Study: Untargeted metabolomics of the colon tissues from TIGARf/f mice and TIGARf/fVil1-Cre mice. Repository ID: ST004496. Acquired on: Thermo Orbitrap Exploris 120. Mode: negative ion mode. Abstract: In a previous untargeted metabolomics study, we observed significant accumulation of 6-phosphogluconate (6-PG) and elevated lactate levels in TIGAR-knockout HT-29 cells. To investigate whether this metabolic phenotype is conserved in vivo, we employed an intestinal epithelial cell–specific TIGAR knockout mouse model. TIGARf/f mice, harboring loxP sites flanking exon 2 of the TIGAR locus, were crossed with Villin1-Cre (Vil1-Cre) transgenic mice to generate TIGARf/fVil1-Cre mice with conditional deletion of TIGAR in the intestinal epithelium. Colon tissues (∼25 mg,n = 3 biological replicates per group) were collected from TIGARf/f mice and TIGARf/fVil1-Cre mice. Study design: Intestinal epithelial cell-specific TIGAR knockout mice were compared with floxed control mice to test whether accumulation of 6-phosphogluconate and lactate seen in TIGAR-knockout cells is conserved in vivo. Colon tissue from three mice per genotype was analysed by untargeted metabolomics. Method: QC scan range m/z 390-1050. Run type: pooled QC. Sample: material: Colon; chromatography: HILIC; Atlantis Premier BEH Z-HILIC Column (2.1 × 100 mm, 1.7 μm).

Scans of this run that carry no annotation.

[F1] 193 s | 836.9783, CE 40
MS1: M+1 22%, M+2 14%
**short, ≤ 10 %** 61.9885	246.9819
**medium, 10–40 %** 201.0717
**tall, > 40 %** 203.0871	202.0788

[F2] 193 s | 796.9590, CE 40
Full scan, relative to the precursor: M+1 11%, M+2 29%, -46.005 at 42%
**tall, > 40 %** 202.0788	203.0872	201.0716

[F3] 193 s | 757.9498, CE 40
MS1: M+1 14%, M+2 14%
**short, ≤ 10 %** 61.9885
**tall, > 40 %** 203.0870	202.0788	201.0717

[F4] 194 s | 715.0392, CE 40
**short, ≤ 10 %** 222.9365	59.0139	141.0166	116.9725	386.9426	305.0237
**medium, 10–40 %** 201.0713
**tall, > 40 %** 203.0872	202.0788

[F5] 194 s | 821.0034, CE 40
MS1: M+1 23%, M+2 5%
**short, ≤ 10 %** 141.0173
**medium, 10–40 %** 201.0717
**tall, > 40 %** 203.0872	202.0788

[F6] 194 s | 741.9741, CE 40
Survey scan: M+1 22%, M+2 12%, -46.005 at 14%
**short, ≤ 10 %** 202.1024
**medium, 10–40 %** 201.0717	61.9886
**tall, > 40 %** 203.0872	202.0788

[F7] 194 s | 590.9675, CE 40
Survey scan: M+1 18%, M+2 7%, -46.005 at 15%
**short, ≤ 10 %** 141.0171	246.9805	328.9831
**medium, 10–40 %** 201.0718
**tall, > 40 %** 203.0871	202.0788

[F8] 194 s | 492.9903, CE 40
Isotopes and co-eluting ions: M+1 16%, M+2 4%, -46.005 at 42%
**short, ≤ 10 %** 246.9826	141.0173	59.0140
**medium, 10–40 %** 201.0711
**tall, > 40 %** 203.0870	202.0788

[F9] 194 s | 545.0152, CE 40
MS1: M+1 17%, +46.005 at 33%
**short, ≤ 10 %** 217.0032
**medium, 10–40 %** 201.0711
**tall, > 40 %** 203.0871	202.0788

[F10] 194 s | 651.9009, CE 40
**short, ≤ 10 %** 61.9886	143.9909
**medium, 10–40 %** 201.0714
**tall, > 40 %** 203.0867	202.0788

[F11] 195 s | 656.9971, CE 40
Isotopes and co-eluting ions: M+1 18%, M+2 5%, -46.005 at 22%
**short, ≤ 10 %** 59.0140	328.9862	141.0172	410.9848
**medium, 10–40 %** 201.0712	246.9823
**tall, > 40 %** 203.0871	202.0788

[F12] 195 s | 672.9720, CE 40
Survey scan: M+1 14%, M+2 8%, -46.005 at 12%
**short, ≤ 10 %** 328.9850	59.0141	141.0170
**medium, 10–40 %** 246.9824
**tall, > 40 %** 203.0869	202.0788	201.0714

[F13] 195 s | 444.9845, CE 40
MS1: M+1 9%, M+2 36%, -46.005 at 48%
**medium, 10–40 %** 201.0714	116.9725
**tall, > 40 %** 202.0788	203.0873

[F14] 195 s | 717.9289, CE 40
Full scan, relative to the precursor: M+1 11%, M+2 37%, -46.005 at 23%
**short, ≤ 10 %** 61.9887	143.9920	202.9790
**tall, > 40 %** 203.0877	202.0788	201.0719

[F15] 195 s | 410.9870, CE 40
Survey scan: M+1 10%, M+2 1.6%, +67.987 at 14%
**short, ≤ 10 %** 246.9818	59.0139	141.0168
**medium, 10–40 %** 201.0716
**tall, > 40 %** 203.0870	202.0788

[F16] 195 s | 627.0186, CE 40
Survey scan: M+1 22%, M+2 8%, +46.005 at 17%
**short, ≤ 10 %** 217.0040
**medium, 10–40 %** 201.0721
**tall, > 40 %** 202.0788	203.0872

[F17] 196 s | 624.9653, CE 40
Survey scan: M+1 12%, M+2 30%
**short, ≤ 10 %** 116.9727
**tall, > 40 %** 202.0788	203.0873	201.0714

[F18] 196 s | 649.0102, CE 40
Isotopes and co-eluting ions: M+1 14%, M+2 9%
**short, ≤ 10 %** 59.0140	141.0177	116.9728	304.9403	222.9359	202.9767
**medium, 10–40 %** 201.0719
**tall, > 40 %** 203.0869	202.0788

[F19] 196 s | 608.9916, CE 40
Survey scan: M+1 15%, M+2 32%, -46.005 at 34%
**short, ≤ 10 %** 116.9726	141.0178
**medium, 10–40 %** 201.0722
**tall, > 40 %** 203.0870	202.0788

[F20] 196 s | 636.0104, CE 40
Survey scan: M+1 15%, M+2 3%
**short, ≤ 10 %** 143.9923	202.9784
**medium, 10–40 %** 201.0717	61.9884
**tall, > 40 %** 203.0868	202.0788

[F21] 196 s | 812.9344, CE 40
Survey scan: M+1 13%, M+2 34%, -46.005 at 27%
**short, ≤ 10 %** 304.9398	61.9885
**tall, > 40 %** 203.0872	202.0788	201.0711

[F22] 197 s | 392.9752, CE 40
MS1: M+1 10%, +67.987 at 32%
**short, ≤ 10 %** 61.9885	146.9663
**medium, 10–40 %** 201.0717
**tall, > 40 %** 203.0873	202.0788

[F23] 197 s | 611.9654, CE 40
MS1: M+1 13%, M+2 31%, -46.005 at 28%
**short, ≤ 10 %** 61.9884	119.9474
**medium, 10–40 %** 201.0715
**tall, > 40 %** 203.0869	202.0788

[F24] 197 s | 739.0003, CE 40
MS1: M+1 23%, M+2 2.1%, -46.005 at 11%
**short, ≤ 10 %** 328.9850	410.9850	246.9812	59.0140
**medium, 10–40 %** 201.0714	141.0171
**tall, > 40 %** 203.0872	202.0788

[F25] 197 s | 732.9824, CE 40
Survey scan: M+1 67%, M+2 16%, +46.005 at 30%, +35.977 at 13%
**short, ≤ 10 %** 240.9662	132.9822
**tall, > 40 %** 203.0871	202.0788	201.0712

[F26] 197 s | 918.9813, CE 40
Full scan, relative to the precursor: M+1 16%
**short, ≤ 10 %** 61.9886	76.0362
**medium, 10–40 %** 201.0713
**tall, > 40 %** 203.0871	202.0788

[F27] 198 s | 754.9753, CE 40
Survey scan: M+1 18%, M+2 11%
**short, ≤ 10 %** 141.0172	410.9872	59.0137	61.9883	230.0814
**medium, 10–40 %** 246.9817
**tall, > 40 %** 203.0866	202.0788	201.0715

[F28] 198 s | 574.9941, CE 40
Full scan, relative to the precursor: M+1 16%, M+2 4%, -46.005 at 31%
**short, ≤ 10 %** 246.9833	328.9854	141.0175	59.0139
**tall, > 40 %** 202.0788	203.0873	201.0710

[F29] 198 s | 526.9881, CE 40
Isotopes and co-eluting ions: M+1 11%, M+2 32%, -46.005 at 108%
**short, ≤ 10 %** 116.9728
**medium, 10–40 %** 201.0716
**tall, > 40 %** 202.0788	203.0873

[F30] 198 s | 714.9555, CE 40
**short, ≤ 10 %** 141.0175	222.9364	116.9726	548.7689
**medium, 10–40 %** 201.0714	59.0140
**tall, > 40 %** 203.0870	202.0788
